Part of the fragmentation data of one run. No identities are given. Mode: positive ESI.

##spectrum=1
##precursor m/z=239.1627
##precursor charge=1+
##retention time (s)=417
57.0699:3%
59.0493:25%
60.0202:2%
77.8879:3%
86.9897:3%
89.0593:4%
91.0541:5%
95.0852:3%
103.0753:6%
105.0334:100%
106.0366:5%
113.9634:4%
117.9592:7%
119.0852:4%
149.0598:5%
163.0753:72%
179.0698:11%
192.8640:3%
193.0162:3%
193.0499:7%
197.0809:14%
221.0834:4%

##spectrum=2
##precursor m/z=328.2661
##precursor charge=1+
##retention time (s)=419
60.0833:2%
75.0260:100%
75.1061:2%
91.0550:2%
93.0365:6%
98.9841:87%
117.0729:13%
146.0715:2%
157.1499:3%
189.0023:3%
222.2347:3%
246.8623:4%
248.1455:3%
286.2198:14%
304.2326:4%

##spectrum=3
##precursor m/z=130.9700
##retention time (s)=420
67.0543:3%
70.0123:2%
71.0489:2%
72.9370:52%
73.0647:17%
75.0260:39%
78.9988:14%
84.0441:3%
84.0806:100%
85.0645:2%
85.0840:8%
88.0041:14%
88.0754:4%
88.1118:5%
89.0412:1%
89.0593:4%
90.9475:4%
93.0363:5%
98.9612:2%
113.9635:56%
115.9638:28%
127.9792:5%

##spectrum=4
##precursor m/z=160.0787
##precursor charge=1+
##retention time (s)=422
55.9345:3%
56.9425:9%
72.9371:12%
74.0420:9%
75.0260:45%
89.0416:3%
92.0525:38%
93.0364:3%
95.0854:3%
96.9608:3%
97.9687:29%
101.0594:3%
113.9636:100%
117.0720:4%
117.9594:3%
118.0317:67%
127.9793:6%
128.9506:3%
133.0646:10%
136.0422:10%
141.9586:12%
160.0772:4%

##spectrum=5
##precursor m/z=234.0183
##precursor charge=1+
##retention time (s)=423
72.9369:6%
75.0258:8%
83.0489:5%
99.9604:5%
100.1118:13%
111.0440:23%
113.9636:40%
117.9712:6%
131.9505:5%
144.9950:8%
155.0701:54%
163.0048:11%
166.9457:5%
173.0807:57%
175.9767:5%
189.0209:21%
192.9612:6%
199.0965:8%
204.0079:5%
207.0316:7%
217.1068:100%
217.1943:3%

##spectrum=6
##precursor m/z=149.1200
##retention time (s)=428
59.0493:55%
65.0385:3%
72.9370:2%
73.0647:100%
74.0680:5%
80.9925:2%
84.9595:3%
87.0438:3%
89.9397:9%
93.0333:3%
104.0087:7%
105.0330:7%
112.9559:3%
113.9401:3%
113.9634:3%
121.0282:23%
122.0192:7%
130.9664:14%
131.0496:2%
131.9296:3%
131.9509:1%
132.0035:17%

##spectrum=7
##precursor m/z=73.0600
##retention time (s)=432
54.9369:51%
60.9702:54%
63.5534:63%
64.0489:62%
66.0889:54%
67.6909:85%
67.6948:53%
68.2355:61%
68.7867:64%
69.3444:77%
69.3485:56%
69.9048:55%
69.9088:85%
69.9130:57%
70.4804:100%
71.0505:54%
71.0544:65%
71.0588:90%
71.0629:60%

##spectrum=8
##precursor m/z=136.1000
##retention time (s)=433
56.9424:2%
59.0494:3%
72.9371:4%
73.0647:100%
74.0419:1%
74.0680:11%
74.9528:2%
75.0260:7%
81.0698:2%
89.0596:20%
90.0629:2%
90.9477:2%
91.0541:2%
92.0525:6%
95.0855:2%
117.0909:3%
118.0318:12%
118.9426:1%

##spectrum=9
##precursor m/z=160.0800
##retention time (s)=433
55.9346:3%
56.9425:7%
72.9371:14%
74.0420:10%
75.0260:46%
90.9475:2%
92.0525:38%
93.0365:3%
96.9609:2%
97.9687:23%
101.0596:3%
113.9636:100%
114.9652:2%
117.0728:3%
118.0317:68%
119.0316:2%
127.9792:7%
128.9507:3%
133.0648:9%
136.0423:11%
141.9585:11%
160.0776:4%

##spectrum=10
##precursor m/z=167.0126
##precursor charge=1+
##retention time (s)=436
59.0494:8%
73.0647:23%
84.9376:3%
84.9596:100%
85.9453:3%
93.0698:3%
105.0334:3%
105.9627:9%
107.0854:4%
108.9613:6%
111.0204:4%
113.9404:3%
124.9561:10%
125.9642:3%
125.9862:6%
126.9554:3%
126.9720:9%
142.9669:10%
143.9671:4%
149.0234:11%
149.0450:5%
149.1328:3%

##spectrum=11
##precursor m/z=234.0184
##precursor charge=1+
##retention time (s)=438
69.0700:3%
72.9371:7%
75.0260:5%
83.0489:6%
99.9606:5%
100.1120:11%
101.0596:3%
111.0438:22%
113.9637:28%
131.9502:3%
144.9944:5%
155.0702:38%
163.0055:5%
173.0808:63%
175.9770:2%
189.0201:16%
192.9613:5%
194.9404:3%
199.0968:8%
207.0316:7%
217.1068:100%
218.1103:3%

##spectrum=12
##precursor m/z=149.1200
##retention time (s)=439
56.9649:1%
59.0493:52%
65.0385:4%
72.9368:3%
73.0647:100%
74.0679:4%
75.0258:1%
80.9925:1%
84.9595:1%
87.0438:3%
89.9398:9%
93.0335:4%
96.0328:3%
104.0085:9%
105.0331:8%
112.9554:3%
113.9634:3%
121.0283:31%
122.0189:5%
130.9664:14%
131.0490:3%
132.0035:21%

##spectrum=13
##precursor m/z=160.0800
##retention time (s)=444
55.9345:3%
56.9424:10%
72.9370:14%
74.0420:12%
75.0260:54%
76.0253:3%
89.0414:3%
92.0525:47%
93.0365:4%
95.0853:3%
97.9686:32%
101.0595:4%
113.9635:100%
114.0913:3%
117.0712:4%
118.0317:91%
119.0318:3%
127.9795:7%
133.0647:13%
136.0423:17%
141.9585:13%
160.0782:5%

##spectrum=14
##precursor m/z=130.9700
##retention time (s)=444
67.0543:2%
71.0489:2%
71.9401:3%
72.9371:40%
73.0647:16%
75.0260:37%
78.9989:11%
84.0442:3%
84.0807:100%
85.0646:1%
85.0840:9%
88.0042:20%
88.0754:4%
88.1117:3%
89.0416:2%
89.0595:4%
90.9475:3%
93.0364:4%
98.9613:2%
113.9636:52%
115.9640:27%
127.9791:4%

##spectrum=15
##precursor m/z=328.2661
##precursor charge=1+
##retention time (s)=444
75.0260:100%
86.0486:2%
89.0417:3%
93.0364:5%
98.9840:92%
112.0192:2%
117.0729:11%
153.0704:3%
168.8510:3%
231.0881:3%
246.8627:4%
255.0945:3%
286.2196:13%
304.2307:3%

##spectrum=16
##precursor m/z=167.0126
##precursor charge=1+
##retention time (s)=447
59.0494:6%
73.0647:22%
79.0539:2%
84.9373:1%
84.9595:100%
85.9454:5%
103.9554:2%
105.0332:2%
105.9627:6%
107.0851:3%
108.9613:5%
111.0203:4%
124.9561:9%
125.9638:3%
125.9861:6%
126.9546:3%
126.9717:9%
142.9668:9%
143.9673:1%
149.0231:62%
149.0439:4%
150.0265:4%

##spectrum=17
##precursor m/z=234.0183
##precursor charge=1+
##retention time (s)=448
72.9368:5%
75.0258:5%
83.0488:6%
99.9605:5%
100.1119:12%
101.0589:3%
111.0437:21%
113.9634:30%
116.9632:3%
117.9706:5%
145.9663:3%
155.0698:35%
163.0049:7%
173.0805:56%
175.9762:5%
189.0206:15%
192.9611:3%
194.9405:5%
199.0956:9%
207.0311:7%
217.1065:100%
218.1108:5%

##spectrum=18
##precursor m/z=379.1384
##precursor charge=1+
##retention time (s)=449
100.1118:6%
107.8592:5%
110.0367:6%
125.0596:28%
133.0282:100%
137.0594:22%
157.0835:11%
165.0544:41%
183.0649:42%
264.9642:6%
266.9565:6%
283.2608:6%
346.3221:6%

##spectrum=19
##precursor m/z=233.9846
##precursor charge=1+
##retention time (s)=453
72.9370:6%
75.0258:3%
95.0855:2%
100.1118:11%
101.0596:2%
111.0436:19%
113.9636:23%
116.9633:3%
117.9710:3%
144.9947:2%
145.9662:3%
155.0699:38%
161.9610:3%
163.0047:6%
173.0805:55%
175.9769:3%
189.0203:12%
192.9610:6%
194.9404:3%
199.0965:8%
207.0315:4%
217.1068:100%

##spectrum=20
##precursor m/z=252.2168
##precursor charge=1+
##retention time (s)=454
59.0492:45%
79.8736:6%
113.9635:37%
120.0571:100%
130.9666:53%
149.0227:69%
154.9665:24%
161.0598:8%
163.0751:11%
205.0860:9%
207.0653:7%
241.7863:6%

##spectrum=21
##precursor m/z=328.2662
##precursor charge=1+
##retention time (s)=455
75.0260:100%
89.0416:4%
93.0365:11%
98.9840:73%
117.0731:12%
137.0600:3%
165.0977:2%
169.9519:2%
225.0421:3%
286.2207:13%
304.2303:4%
305.7122:3%
307.8884:3%

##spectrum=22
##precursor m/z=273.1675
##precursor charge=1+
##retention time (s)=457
75.0255:6%
96.9608:6%
111.9682:6%
140.0467:6%
149.0231:32%
161.0439:7%
190.9424:5%
194.9400:9%
205.0186:5%
207.1014:7%
237.0761:8%
273.1661:100%

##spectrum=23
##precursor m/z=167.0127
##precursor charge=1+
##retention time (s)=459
59.0493:9%
73.0647:19%
84.9373:2%
84.9596:100%
85.9454:3%
89.0596:2%
105.0334:3%
105.9628:4%
107.0855:5%
108.9613:5%
109.0646:3%
111.0202:4%
121.1011:3%
124.9563:9%
125.9639:3%
125.9863:6%
126.9720:8%
142.9666:11%
143.9671:3%
149.0232:27%
149.0447:4%
149.0956:4%

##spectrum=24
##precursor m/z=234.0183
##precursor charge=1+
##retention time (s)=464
72.9370:2%
83.0490:7%
89.0595:2%
99.9604:6%
100.1120:13%
101.0593:5%
111.0438:22%
113.9635:27%
116.9632:3%
117.9707:4%
129.9709:2%
144.9945:2%
145.9661:3%
155.0700:39%
163.0051:3%
173.0806:56%
175.9772:2%
189.0207:17%
199.0970:7%
207.0314:8%
217.1068:100%
218.1109:3%

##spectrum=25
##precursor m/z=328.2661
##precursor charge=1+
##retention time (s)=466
75.0261:100%
93.0366:5%
98.0371:4%
98.9842:87%
117.0733:12%
151.0403:5%
226.0189:5%
239.8095:5%
286.2204:10%

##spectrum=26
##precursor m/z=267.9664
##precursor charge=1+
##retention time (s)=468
58.0777:5%
59.0493:69%
84.0605:7%
96.1133:6%
96.8716:6%
98.9838:46%
151.0681:6%
163.0755:11%
177.0908:67%
183.0385:7%
195.1014:100%
254.3062:7%

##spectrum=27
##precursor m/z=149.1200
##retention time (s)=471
59.0493:56%
65.0385:3%
73.0647:100%
74.0679:3%
78.9970:1%
82.0173:1%
87.0276:2%
87.0438:3%
89.9396:4%
93.0332:3%
96.0330:4%
104.0084:5%
105.0329:8%
105.0392:2%
112.9556:1%
113.9634:3%
121.0283:26%
122.0190:4%
122.0317:1%
130.9660:7%
131.0491:1%
132.0034:14%

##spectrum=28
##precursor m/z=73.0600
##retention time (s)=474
50.0469:21%
62.8441:33%
65.0743:38%
66.1061:39%
66.6296:53%
66.8949:35%
67.1625:42%
67.6988:37%
68.2414:59%
68.7937:58%
69.3499:64%
69.9123:68%
70.4819:46%
70.4852:66%
71.0585:36%
71.0619:100%

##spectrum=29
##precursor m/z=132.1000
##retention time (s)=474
67.0542:3%
72.9370:100%
73.0647:33%
75.0260:44%
78.9988:28%
79.9964:13%
85.0839:6%
86.0599:3%
87.0437:17%
88.0041:50%
89.0019:28%
90.9474:5%
91.0539:14%
93.0364:3%
98.9610:4%
103.0540:3%
105.0697:11%
113.9636:79%
115.9639:73%
117.9594:37%
127.9792:3%
129.9795:4%

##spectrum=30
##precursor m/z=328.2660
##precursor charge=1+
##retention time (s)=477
50.9946:2%
64.0442:3%
75.0260:100%
76.0293:4%
93.0366:4%
98.9841:86%
107.1139:4%
117.0730:12%
191.1201:4%
246.8615:3%
286.2199:17%
304.2339:5%

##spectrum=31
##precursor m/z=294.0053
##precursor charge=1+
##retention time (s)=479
73.0021:1%
87.0078:1%
105.0182:2%
111.0078:2%
115.0389:24%
129.0179:16%
133.0492:2%
139.0027:2%
151.0386:2%
157.0495:100%
158.0531:1%
171.1383:1%
223.1314:2%
240.1231:1%

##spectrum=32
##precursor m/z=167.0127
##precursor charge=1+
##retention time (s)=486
59.0493:8%
73.0647:20%
74.0680:2%
84.9374:2%
84.9595:100%
85.9452:5%
105.9630:3%
107.0855:3%
108.9612:6%
111.0205:4%
124.9561:10%
125.9561:2%
125.9646:4%
125.9858:5%
126.9554:3%
126.9719:10%
140.9513:2%
142.9668:11%
143.9676:3%
149.0231:8%
149.0450:2%
149.0961:2%

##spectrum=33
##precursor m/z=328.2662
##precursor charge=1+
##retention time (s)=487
73.0284:4%
75.0259:100%
89.0595:5%
98.9840:92%
103.0659:4%
114.0005:3%
117.0729:7%
137.0600:6%
150.0668:4%
190.8737:4%
218.8688:3%
225.9906:3%
246.8627:4%
256.7645:3%
286.2200:13%
304.2305:6%

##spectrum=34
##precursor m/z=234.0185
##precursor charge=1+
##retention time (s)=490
83.0488:6%
100.1117:14%
101.0594:7%
102.9472:3%
111.0441:23%
113.9635:22%
125.0594:3%
144.9944:6%
145.9654:5%
153.0543:11%
155.0700:40%
163.0053:8%
173.0806:62%
175.9772:8%
181.0334:8%
189.0202:15%
190.0386:7%
199.0967:9%
207.0314:7%
209.0128:3%
217.1067:100%
218.1108:6%

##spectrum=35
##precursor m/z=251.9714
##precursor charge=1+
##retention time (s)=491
59.0491:31%
101.0598:13%
113.9637:12%
118.0316:5%
120.0568:88%
121.0605:9%
130.1319:6%
130.9664:33%
131.0492:6%
137.0591:8%
149.0231:100%
150.0266:10%
152.0470:9%
163.0751:31%
179.0699:6%
181.0505:7%
189.0901:8%
191.0717:7%
198.8746:6%
205.0493:6%
217.0860:9%
217.9022:6%

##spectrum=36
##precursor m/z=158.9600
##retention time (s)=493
55.9347:18%
72.9370:19%
74.0419:11%
75.0260:73%
76.9328:9%
89.9398:4%
92.0525:53%
95.0854:44%
96.9607:25%
97.9686:22%
106.9919:7%
107.9505:6%
113.9636:87%
114.9715:11%
117.9347:15%
117.9595:35%
118.0317:100%
127.9793:4%
128.9507:27%
135.9454:11%
136.0422:19%
141.9586:10%

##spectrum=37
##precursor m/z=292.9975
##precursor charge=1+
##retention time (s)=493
65.9948:4%
101.0599:8%
115.0391:22%
120.0575:6%
125.0597:5%
129.0181:11%
153.0550:8%
157.0494:100%
164.9122:5%
181.9658:40%
193.9667:7%
202.2322:6%
208.9517:6%
208.9901:24%
209.9607:59%
224.9847:9%
225.9929:33%
227.9713:7%
236.9487:9%
248.2527:5%
251.9726:19%

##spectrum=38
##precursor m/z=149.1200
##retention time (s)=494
59.0493:61%
65.0385:3%
73.0647:100%
74.0680:5%
82.0173:1%
87.0276:3%
87.0438:3%
89.9397:3%
93.0331:1%
93.0697:1%
96.0330:6%
104.0087:5%
105.0326:6%
105.0386:3%
113.9630:1%
121.0283:25%
122.0189:3%
122.0315:1%
130.9661:5%
131.0490:1%
132.0034:12%
145.0165:1%

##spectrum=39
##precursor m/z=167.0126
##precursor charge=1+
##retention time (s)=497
59.0494:9%
73.0647:27%
84.9595:100%
85.9453:5%
89.0595:3%
105.9629:4%
107.0853:4%
108.9612:6%
111.0202:5%
114.0149:3%
121.1010:3%
123.0203:4%
124.9561:8%
125.9641:4%
125.9859:5%
126.9719:10%
142.9670:11%
143.9671:2%
149.0231:9%
149.0959:3%
151.0389:3%
152.0462:3%

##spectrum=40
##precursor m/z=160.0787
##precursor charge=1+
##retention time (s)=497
56.9422:5%
72.9370:11%
74.0419:12%
75.0259:71%
89.0414:3%
92.0524:51%
93.0364:6%
95.0853:20%
97.1008:4%
97.9686:20%
101.0594:4%
105.0693:3%
113.9635:88%
114.0909:4%
117.0714:5%
118.0316:100%
119.0316:4%
127.9790:5%
133.0646:19%
136.0421:19%
141.9586:10%
160.0771:4%

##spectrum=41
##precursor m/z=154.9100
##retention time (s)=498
65.0387:28%
66.0420:36%
67.0542:1%
72.9370:26%
81.0698:1%
93.0335:25%
94.0368:56%
95.0394:1%
95.0489:5%
95.0853:3%
109.1013:4%
110.0363:1%
111.0448:14%
112.0473:33%
113.0488:1%
113.9636:66%
123.0435:1%
125.0597:19%
126.0630:100%
127.0649:13%
127.9791:3%
131.9742:2%

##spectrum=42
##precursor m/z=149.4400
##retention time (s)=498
59.0493:53%
60.0525:1%
65.0385:2%
72.9368:1%
73.0647:100%
74.0680:5%
87.0275:1%
87.0439:3%
89.9398:2%
93.0332:3%
96.0329:4%
104.0087:7%
105.0328:7%
105.0392:1%
113.9638:1%
121.0283:21%
121.0648:1%
122.0190:5%
122.0313:2%
130.9664:6%
131.0493:1%
132.0035:12%

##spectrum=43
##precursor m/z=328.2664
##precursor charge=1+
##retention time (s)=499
75.0260:100%
79.9358:2%
93.0366:6%
98.9840:87%
117.0729:15%
135.0440:2%
137.0599:5%
147.0457:2%
162.0673:5%
218.8428:2%
234.0408:3%
264.8728:2%
286.2196:13%
297.0748:12%
304.2294:5%

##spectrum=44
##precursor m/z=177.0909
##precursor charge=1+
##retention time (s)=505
55.9345:3%
59.0491:2%
70.9576:2%
75.0259:11%
92.0525:3%
96.9609:11%
107.9502:2%
113.9634:3%
114.9717:3%
117.9344:5%
118.0316:14%
120.0807:4%
128.9504:11%
131.0854:2%
135.9454:4%
136.0422:3%
149.0231:100%
150.0266:7%
158.9615:2%
159.0799:2%
160.0759:3%
177.0907:5%

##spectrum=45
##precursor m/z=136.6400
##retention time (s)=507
67.0541:5%
72.9369:3%
73.0647:63%
74.0417:5%
74.0680:100%
75.0259:34%
75.0685:5%
79.0540:4%
81.0697:29%
89.0594:12%
90.0629:19%
91.0539:17%
92.0525:34%
93.0696:11%
94.0410:4%
95.0488:3%
95.0852:16%
109.0646:12%
118.0316:65%
118.0940:3%
122.0362:17%
126.9722:3%

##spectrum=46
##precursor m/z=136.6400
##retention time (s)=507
73.0648:61%
74.0420:6%
74.0681:100%
75.0260:36%
81.0697:20%
85.0303:4%
90.0629:24%
91.0541:10%
92.0525:30%
93.0696:9%
95.0852:22%
109.0653:5%
118.0317:59%
122.0364:9%

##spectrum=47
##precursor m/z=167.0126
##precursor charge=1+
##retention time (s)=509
59.0493:10%
73.0647:29%
84.9375:3%
84.9595:100%
85.9452:5%
89.0594:2%
105.9629:1%
107.0854:4%
108.9612:4%
109.0648:1%
111.0206:4%
121.1009:2%
124.9562:8%
125.9640:5%
125.9862:5%
126.9717:8%
140.9508:1%
142.9664:10%
143.9673:4%
149.0237:6%
149.0451:1%
149.0959:2%

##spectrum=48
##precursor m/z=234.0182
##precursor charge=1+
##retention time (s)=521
72.9370:3%
83.0491:6%
83.0854:2%
99.9605:2%
100.1118:10%
100.9678:2%
101.0596:3%
111.0438:22%
113.9635:11%
116.9630:3%
117.9711:2%
144.9944:3%
145.9662:2%
155.0701:46%
163.0054:3%
163.9761:2%
173.0805:60%
189.0205:10%
189.0898:2%
199.0961:3%
207.0320:5%
217.1067:100%

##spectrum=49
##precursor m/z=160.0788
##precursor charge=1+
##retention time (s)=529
56.9422:7%
72.9369:10%
74.0419:10%
75.0260:64%
92.0524:51%
95.0852:12%
96.9606:3%
97.9686:25%
101.0594:7%
105.0696:6%
113.9635:74%
114.0911:9%
117.9591:4%
118.0317:100%
119.0314:2%
119.0851:3%
127.9789:6%
128.9500:3%
133.0645:32%
136.0422:16%
141.9582:9%
160.0766:6%

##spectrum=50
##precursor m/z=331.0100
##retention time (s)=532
91.0539:66%
98.9840:33%
137.0596:52%
149.0232:34%
149.0594:28%
151.0751:67%
161.0589:9%
163.0751:12%
165.0537:6%
183.0437:30%
189.0907:29%
215.0695:100%
227.1065:27%
247.0968:7%
250.8262:5%
253.0857:10%
253.1213:9%
255.1006:33%
285.0743:7%
285.1118:12%
287.1297:6%
298.9951:6%

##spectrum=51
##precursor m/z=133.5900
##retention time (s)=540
77.1107:27%
87.0435:39%
89.0019:27%
105.0697:46%
117.9591:100%
119.9570:29%
129.1672:30%
131.1105:37%

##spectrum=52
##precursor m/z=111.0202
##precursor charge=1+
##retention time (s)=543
56.9650:84%
61.0074:76%
69.0699:22%
70.0125:100%
72.9370:34%
77.0203:6%
77.9985:40%
78.9987:42%
79.0176:34%
79.9964:18%
82.9963:7%
83.0488:6%
83.9966:12%
86.0256:4%
87.0039:30%
88.0041:60%
89.0017:28%
90.9475:6%
91.0539:5%
93.0696:8%
95.0489:6%
98.9611:15%

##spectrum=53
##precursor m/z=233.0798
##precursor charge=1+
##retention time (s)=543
55.0543:2%
60.0342:2%
71.0490:3%
81.0700:4%
83.0490:5%
95.0486:3%
100.1118:4%
101.0592:4%
111.0440:22%
131.9503:3%
135.1171:4%
153.1276:3%
155.0700:40%
160.9737:3%
163.0753:4%
169.0514:5%
173.0808:67%
187.0758:3%
199.0964:6%
217.1065:100%
233.0803:13%

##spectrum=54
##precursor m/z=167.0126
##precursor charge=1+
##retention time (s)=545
59.0494:11%
73.0647:25%
79.0541:3%
84.9375:2%
84.9596:100%
85.9453:3%
89.0596:4%
105.0334:23%
107.0854:4%
108.9612:6%
111.0207:5%
124.9563:10%
125.9558:2%
125.9641:6%
125.9861:5%
126.9716:9%
142.9669:10%
143.9672:3%
149.0237:5%
149.0449:3%
149.0962:2%
151.0963:3%

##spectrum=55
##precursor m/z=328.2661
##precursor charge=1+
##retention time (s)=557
60.9070:5%
75.0260:95%
97.0984:19%
98.0357:21%
98.9839:100%
99.9457:15%
100.9249:9%
117.0719:10%
137.0594:13%

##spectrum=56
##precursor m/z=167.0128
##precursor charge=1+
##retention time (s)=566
59.0493:18%
73.0647:55%
79.0540:3%
84.9596:100%
89.0595:4%
93.0698:5%
105.0333:6%
107.0854:7%
108.9614:6%
109.0647:5%
111.0205:8%
111.0438:13%
121.1009:2%
124.9561:13%
125.9638:6%
125.9864:3%
126.9720:7%
139.0751:13%
142.9667:14%
149.0229:8%
149.0596:2%
149.0957:3%

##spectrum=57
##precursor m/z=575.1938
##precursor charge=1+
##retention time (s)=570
133.0648:5%
137.0595:31%
151.0214:4%
151.0749:7%
161.0596:20%
163.0754:4%
167.0701:100%
168.0737:4%
175.0752:4%
179.0159:12%
187.1327:3%
189.0908:10%
193.0857:8%
207.1014:8%
211.0417:5%
217.0856:8%
219.1013:8%
223.0417:5%
265.0856:3%
297.1118:5%
313.1065:7%
319.1174:4%

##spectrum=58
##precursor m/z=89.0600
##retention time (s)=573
61.0284:92%
70.0649:66%
72.0442:100%
72.0807:33%
89.0595:15%

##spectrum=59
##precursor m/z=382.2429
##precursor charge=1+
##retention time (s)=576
59.0494:2%
89.0596:2%
125.0961:2%
137.0597:37%
138.0630:23%
139.0654:2%
163.0752:1%
199.1328:1%
215.1276:100%
216.1314:4%
259.1538:6%
303.1785:1%
347.2049:2%

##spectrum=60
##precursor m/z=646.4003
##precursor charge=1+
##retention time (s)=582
89.0594:13%
133.0856:9%
169.0177:3%
177.8889:3%
185.0065:4%
189.9852:4%
195.1844:5%
197.8487:4%
197.8642:3%
206.2299:12%
209.1205:13%
209.1424:5%
212.0953:19%
215.1273:100%
216.1311:4%
218.2200:14%
227.9309:4%
234.7586:3%
241.9174:3%
259.1547:13%
261.2601:4%
598.3373:3%

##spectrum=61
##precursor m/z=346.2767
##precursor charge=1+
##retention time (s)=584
75.0260:100%
89.0416:6%
93.0368:13%
117.0731:15%
137.0596:31%
139.0388:8%
149.0598:6%
151.0389:46%
151.0753:5%
165.0543:21%
177.0547:3%
195.0648:5%
227.0704:3%
259.0959:6%
283.1690:4%
286.2192:51%
287.2213:5%
301.0704:12%
301.1068:8%
304.2294:26%
327.0862:8%
328.0877:5%

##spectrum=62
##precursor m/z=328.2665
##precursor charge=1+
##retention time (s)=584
75.0260:100%
81.0697:3%
93.0365:7%
95.0496:3%
95.0858:6%
98.9840:78%
117.0727:7%
120.0178:4%
131.0497:5%
137.0599:23%
146.0725:24%
147.0805:5%
151.0390:29%
205.0512:4%
213.0913:5%
241.0870:5%
269.0805:6%
283.0970:20%
286.2196:5%
297.0756:5%
304.2298:5%
311.0923:14%

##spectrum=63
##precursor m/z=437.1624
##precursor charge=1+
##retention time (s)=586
81.0333:15%
107.0490:13%
133.0649:13%
145.0646:32%
159.0806:9%
161.0596:45%
167.0700:97%
168.0737:9%
173.0596:88%
174.0625:12%
175.0751:28%
179.0161:19%
187.0753:13%
190.0623:23%
193.0858:30%
203.0701:10%
205.0857:100%
206.0893:17%
207.1010:9%
217.0856:51%
218.0893:12%
219.1017:11%

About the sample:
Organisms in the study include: Bacteria, Fungi
Instrument: Q Exactive Plus
Method: reverse phase LC-MS/MS, Q Exactive Plus
Material: wood shavings extract
Extract: 50% methanol soak
Data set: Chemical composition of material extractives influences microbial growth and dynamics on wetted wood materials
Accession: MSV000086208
